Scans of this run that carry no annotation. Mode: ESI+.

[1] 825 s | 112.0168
(78.997,0.148);(84.990,0.061);(88.004,0.423);(89.001,0.073);(95.960,0.096);(96.066,0.061);(97.009,1.000);(98.006,0.129);
(100.009,0.045);(100.078,0.042);(100.979,0.040);(101.011,0.146);(105.991,0.056);(106.015,0.854);(107.012,0.314);(109.014,0.049)

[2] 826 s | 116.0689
(74.937,0.234);(88.041,0.083);(92.946,0.093);(102.943,0.103);(116.068,1.000)

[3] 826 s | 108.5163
(93.033,0.606);(99.635,0.213);(108.516,1.000)

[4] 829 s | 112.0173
(78.997,0.202);(88.001,0.432);(89.003,0.193);(97.009,1.000);(98.006,0.176);(99.007,0.072);(101.012,0.182);(102.955,0.092);
(106.014,0.677);(107.009,0.104);(109.019,0.280);(110.016,0.225);(112.017,0.089)

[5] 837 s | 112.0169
(86.054,0.096);(88.004,0.188);(89.003,0.258);(94.871,0.080);(97.009,0.920);(98.007,0.280);(99.007,0.083);(100.012,0.194);
(100.125,0.061);(106.014,1.000);(107.011,0.188);(109.014,0.070);(110.009,0.083)

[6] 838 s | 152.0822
(116.968,0.098);(124.088,0.053);(126.095,0.060);(152.084,1.000)

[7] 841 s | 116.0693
(92.946,0.058);(116.071,1.000)

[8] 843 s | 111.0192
(84.061,0.049);(88.005,0.567);(97.009,0.837);(100.012,0.220);(106.013,1.000);(108.076,0.102);(111.021,0.151)

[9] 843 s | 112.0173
(87.991,0.112);(88.005,0.160);(89.004,0.040);(92.944,0.063);(97.007,0.645);(98.005,0.120);(99.997,0.092);(100.943,0.069);
(106.013,1.000);(107.012,0.269);(107.108,0.069);(107.854,0.060);(109.020,0.172);(110.018,0.086)

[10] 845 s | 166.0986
(82.068,0.057);(107.057,0.108);(108.061,0.054);(109.078,0.057);(123.066,0.063);(124.085,0.308);(125.065,0.048);(125.082,0.222);
(136.101,0.048);(137.104,0.074);(149.070,0.091);(166.100,1.000)

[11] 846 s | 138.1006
(115.964,0.054);(116.971,0.120);(126.962,0.133);(138.102,1.000)

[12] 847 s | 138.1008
(80.946,0.100);(95.060,0.033);(96.081,0.065);(97.068,0.042);(98.056,0.076);(111.091,0.037);(116.971,0.030);(118.965,0.030);
(119.960,0.055);(120.066,0.030);(121.065,0.033);(123.068,0.030);(123.859,0.042);(138.102,1.000)

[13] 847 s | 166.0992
(80.950,0.128);(82.026,0.109);(83.057,0.085);(108.089,0.128);(123.091,0.136);(124.085,0.806);(126.086,0.101);(130.964,0.054);
(138.094,0.085);(147.056,0.112);(148.085,0.376);(166.100,1.000)

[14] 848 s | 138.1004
(94.067,0.127);(95.056,0.085);(98.071,0.065);(116.972,0.056);(119.951,0.082);(136.070,0.101);(138.101,1.000)

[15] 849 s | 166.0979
(80.948,0.056);(107.063,0.043);(121.029,0.063);(123.093,0.121);(124.086,0.325);(125.042,0.043);(125.077,0.082);(147.091,0.046);
(148.091,0.048);(149.074,0.089);(166.095,1.000)

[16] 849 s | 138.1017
(80.946,0.086);(94.065,0.040);(138.098,1.000)

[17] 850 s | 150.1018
(80.947,1.000);(82.067,0.317);(124.080,0.281);(132.080,0.268)

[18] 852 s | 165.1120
(80.947,0.067);(83.059,0.048);(90.976,0.088);(107.058,0.038);(112.071,0.055);(122.082,0.076);(123.054,0.033);(124.088,0.309);
(125.090,0.059);(132.068,0.040);(136.066,0.062);(146.069,0.067);(147.089,0.102);(148.086,0.124);(149.089,0.109);(163.074,0.048);
(165.115,1.000)

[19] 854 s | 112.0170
(80.996,0.138);(88.001,0.271);(97.010,1.000);(98.007,0.337);(103.008,0.108);(106.015,0.217);(110.019,0.142)

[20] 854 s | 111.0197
(78.997,0.291);(88.005,0.756);(97.008,1.000);(97.087,0.150);(97.099,0.142);(98.003,0.276);(101.006,0.236);(106.012,0.591);
(106.134,0.087)

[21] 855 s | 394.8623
(80.946,0.296);(90.974,0.506);(92.979,0.103);(138.905,0.099);(140.066,0.091);(158.085,0.132);(158.961,0.506);(163.908,0.099);
(226.949,1.000);(228.115,0.119);(240.048,0.103);(253.903,0.132);(256.913,0.095);(282.814,0.136);(284.831,0.119);(326.855,0.103);
(374.206,0.095);(393.214,0.103)

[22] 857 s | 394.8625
(82.944,0.198);(90.976,0.193);(138.979,0.099);(158.922,0.111);(158.964,0.444);(167.075,0.119);(198.983,0.132);(220.955,0.091);
(226.952,1.000);(228.882,0.161);(271.963,0.082);(272.975,0.095);(280.114,0.091);(289.853,0.107);(313.161,0.082);(337.033,0.103);
(355.176,0.082);(393.206,0.218)

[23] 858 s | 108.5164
(87.948,1.000)

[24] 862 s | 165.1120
(82.074,0.049);(84.041,0.094);(105.043,0.110);(116.970,0.094);(118.958,0.086);(119.974,0.082);(123.094,0.306);(124.086,0.420);
(125.081,0.061);(147.089,0.065);(148.085,0.073);(149.079,0.143);(165.111,1.000)

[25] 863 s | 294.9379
(80.945,0.070);(90.976,1.000);(96.042,0.118);(138.976,0.074);(150.058,0.114);(158.963,0.448);(161.027,0.110);(168.997,0.143);
(184.995,0.107);(194.095,0.077);(195.138,0.081);(226.272,0.085);(226.947,0.246);(236.089,0.099);(254.280,0.092);(254.984,0.077);
(270.979,0.114);(278.079,0.081)

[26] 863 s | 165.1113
(83.094,0.055);(102.944,0.029);(117.958,0.100);(119.978,0.048);(123.059,0.048);(124.060,0.055);(124.085,0.303);(137.114,0.050);
(147.091,0.041);(148.052,0.053);(149.066,0.038);(149.092,0.060);(165.111,1.000)

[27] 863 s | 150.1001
(80.947,0.106);(82.941,0.139);(93.043,0.086);(109.075,0.069);(110.083,0.147);(124.087,0.078);(135.093,0.102);(150.100,1.000)

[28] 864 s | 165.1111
(80.945,0.046);(83.059,0.077);(120.086,0.049);(121.076,0.040);(124.085,0.273);(125.058,0.053);(125.075,0.095);(138.097,0.055);
(147.089,0.129);(148.085,0.057);(149.066,0.059);(149.093,0.055);(150.063,0.036);(165.113,1.000)

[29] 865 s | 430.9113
(90.975,0.287);(106.950,0.089);(134.029,0.135);(154.979,0.089);(158.962,0.519);(184.889,0.186);(196.867,0.101);(202.050,0.105);
(226.921,0.089);(226.949,1.000);(228.990,0.084);(242.843,0.097);(260.919,0.101);(281.025,0.118);(283.152,0.089);(294.938,0.194);
(412.995,0.093);(429.278,0.097)

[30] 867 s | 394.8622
(90.975,0.362);(107.963,0.151);(158.965,0.720);(176.975,0.147);(185.880,0.193);(190.902,0.147);(217.065,0.101);(226.951,1.000);
(227.951,0.142);(228.876,0.165);(240.849,0.138);(259.979,0.119);(266.982,0.087);(337.067,0.115);(347.017,0.092);(354.972,0.092);
(357.155,0.119);(365.856,0.128)

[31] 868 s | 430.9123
(82.946,0.059);(90.978,0.258);(132.987,0.071);(158.963,0.370);(160.035,0.110);(186.069,0.051);(205.073,0.064);(208.907,0.059);
(214.976,0.071);(226.950,1.000);(227.957,0.112);(263.083,0.056);(294.936,0.209);(297.231,0.082);(360.208,0.061);(362.926,0.087);
(428.167,0.059);(429.317,0.140)

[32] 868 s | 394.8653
(82.944,0.205);(90.975,0.414);(158.965,0.437);(162.093,0.098);(162.855,0.153);(184.889,0.098);(201.058,0.195);(202.901,0.098);
(225.945,0.098);(226.950,1.000);(228.122,0.098);(256.962,0.112);(296.857,0.107);(305.995,0.121);(326.164,0.158);(337.105,0.107);
(370.807,0.116);(393.212,0.326)

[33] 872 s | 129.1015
(87.091,0.195);(129.102,1.000)

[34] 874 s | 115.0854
(74.938,0.085);(111.901,0.069);(115.087,1.000)

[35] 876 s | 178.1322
(85.027,0.704);(110.061,0.963);(119.043,0.926);(120.078,0.778);(137.106,0.815);(138.092,0.963);(140.066,1.000);(159.078,0.408);
(161.102,0.741);(162.103,0.889)

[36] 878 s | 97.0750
(96.063,0.050);(97.075,1.000)

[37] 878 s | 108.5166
(79.000,0.225);(88.004,0.141);(89.001,0.185);(96.005,0.214);(98.014,1.000);(106.013,0.169);(107.015,0.146)

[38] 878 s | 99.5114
(74.933,0.025);(88.003,0.277);(88.022,0.036);(89.002,0.065);(90.061,0.045);(96.012,0.021);(97.009,1.000);(98.006,0.155)

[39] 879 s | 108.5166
(77.969,0.035);(87.005,0.439);(90.944,0.050);(95.011,0.035);(95.989,0.034);(96.011,0.228);(97.008,0.095);(97.035,0.064);
(98.013,1.000);(98.946,0.023);(99.007,0.028);(99.947,0.071);(102.054,0.038);(104.034,0.040);(106.013,0.096)

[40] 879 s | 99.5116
(74.938,0.042);(78.998,0.029);(79.996,0.028);(83.996,0.022);(84.993,0.021);(87.003,0.102);(88.004,0.414);(89.001,0.032);
(92.947,0.023);(97.009,1.000);(98.003,0.028)

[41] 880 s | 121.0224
(78.930,0.989);(79.014,0.500);(88.023,1.000);(89.882,0.454);(96.941,0.663);(97.028,0.395);(101.935,0.302);(102.966,0.326);
(106.014,0.372);(110.011,0.349);(112.949,0.326);(112.964,0.256);(113.021,0.314);(115.963,0.558);(116.956,0.523);(118.021,0.384);
(118.967,0.826);(121.025,0.279)

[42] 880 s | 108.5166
(77.998,0.055);(82.995,0.029);(86.002,0.069);(87.004,1.000);(88.999,0.043);(90.947,0.050);(95.011,0.087);(95.033,0.082);
(95.854,0.030);(95.988,0.043);(96.009,0.583);(97.011,0.076);(98.012,0.537);(99.011,0.082);(99.948,0.055);(104.031,0.042);
(105.014,0.229);(106.017,0.067)

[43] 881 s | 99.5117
(74.936,0.055);(77.998,0.075);(79.997,0.027);(87.003,0.148);(88.004,0.399);(89.003,0.140);(96.008,0.195);(97.008,1.000);
(97.990,0.036);(98.006,0.170)

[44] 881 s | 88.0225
(77.999,1.000);(79.015,0.892)

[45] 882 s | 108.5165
(77.002,0.038);(77.998,0.067);(82.016,0.055);(82.999,0.060);(86.005,0.044);(87.003,1.000);(88.008,0.033);(95.011,0.136);
(96.009,0.857);(96.100,0.035);(97.950,0.046);(98.013,0.194);(98.999,0.030);(99.059,0.050);(100.023,0.030);(103.998,0.043);
(104.036,0.030);(105.013,0.147)

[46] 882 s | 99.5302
(78.999,0.052);(79.015,0.143);(87.003,0.560);(88.002,0.320);(88.023,0.155);(92.945,0.060);(96.009,0.459);(97.009,1.000);
(97.097,0.048);(98.006,0.088)

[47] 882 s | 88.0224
(77.998,1.000);(84.003,0.714)

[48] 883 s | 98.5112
(77.996,0.046);(78.008,0.035);(79.001,0.043);(85.001,0.041);(86.006,0.150);(87.003,0.668);(87.088,0.030);(87.924,0.026);
(88.003,0.104);(88.111,0.041);(90.947,0.033);(95.011,0.109);(95.973,0.030);(96.008,1.000);(96.075,0.023);(97.009,0.143)

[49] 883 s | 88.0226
(74.940,0.200);(78.001,0.467);(86.004,1.000)

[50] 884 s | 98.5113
(77.999,0.116);(86.003,0.027);(86.027,0.021);(86.971,0.021);(87.003,0.847);(88.021,0.043);(90.947,0.057);(95.011,0.103);
(96.008,1.000);(96.071,0.028);(97.009,0.185)

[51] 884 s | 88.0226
(77.998,0.804);(86.006,1.000)

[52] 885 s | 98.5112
(75.998,0.021);(77.999,0.041);(79.017,0.025);(86.008,0.090);(87.003,0.929);(88.005,0.041);(88.022,0.022);(88.946,0.022);
(94.985,0.023);(95.009,0.037);(96.008,1.000);(97.010,0.078)

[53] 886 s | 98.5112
(77.998,0.084);(86.008,0.041);(87.004,0.886);(90.946,0.038);(94.013,0.023);(94.989,0.020);(95.006,0.037);(96.008,1.000);
(97.008,0.050)

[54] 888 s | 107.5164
(78.998,0.158);(85.921,0.204);(86.005,0.467);(87.004,0.296);(95.011,1.000);(98.016,0.191);(98.952,0.125)

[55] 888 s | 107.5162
(78.993,0.312);(86.010,1.000);(88.953,0.781);(96.013,0.969);(97.005,0.344);(105.005,0.359)

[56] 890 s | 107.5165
(77.001,0.140);(85.007,0.198);(86.006,1.000);(88.006,0.169);(94.996,0.087);(96.008,0.280);(97.004,0.150);(97.951,0.106)

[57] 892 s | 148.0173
(78.996,0.075);(106.992,0.075);(121.971,0.083);(123.962,1.000);(124.014,0.180);(124.955,0.071);(128.945,0.075);(130.008,0.098);
(130.047,0.083);(131.979,0.150);(133.957,0.086);(134.914,0.109);(136.031,0.075);(141.068,0.098);(142.027,0.094);(142.988,0.086);
(143.993,0.079);(148.019,0.365)

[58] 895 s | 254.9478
(158.994,0.224);(169.930,0.363);(184.967,0.119);(195.916,0.169);(195.950,0.119);(198.933,0.179);(203.933,0.144);(205.945,0.209);
(213.924,0.527);(216.929,0.144);(221.970,0.149);(227.941,0.174);(231.930,1.000);(233.924,0.234);(236.943,0.299);(242.903,0.189);
(248.941,0.164);(250.947,0.259)

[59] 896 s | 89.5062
(77.999,0.043);(86.004,0.038);(87.003,1.000)

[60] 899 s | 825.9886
(247.935,0.482);(319.896,0.294);(335.903,0.341);(337.900,0.459);(337.953,0.329);(357.910,0.682);(467.924,0.906);(469.917,0.577);
(471.916,0.365);(527.097,0.423);(581.932,0.423);(657.992,0.388);(670.584,0.388);(673.866,0.294);(693.955,1.000);(731.233,0.294);
(751.915,0.377);(822.096,0.318)

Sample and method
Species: Citrus sinensis
MS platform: maXis 4G
Preparation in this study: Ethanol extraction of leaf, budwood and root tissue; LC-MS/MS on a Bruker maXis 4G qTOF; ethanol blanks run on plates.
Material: Leaf
Strain: Temple scion
Genotype: rootstock Cleopatra Mandarin
Setting: orchard grove
Extract: ethanol
Disease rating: 3.5
Data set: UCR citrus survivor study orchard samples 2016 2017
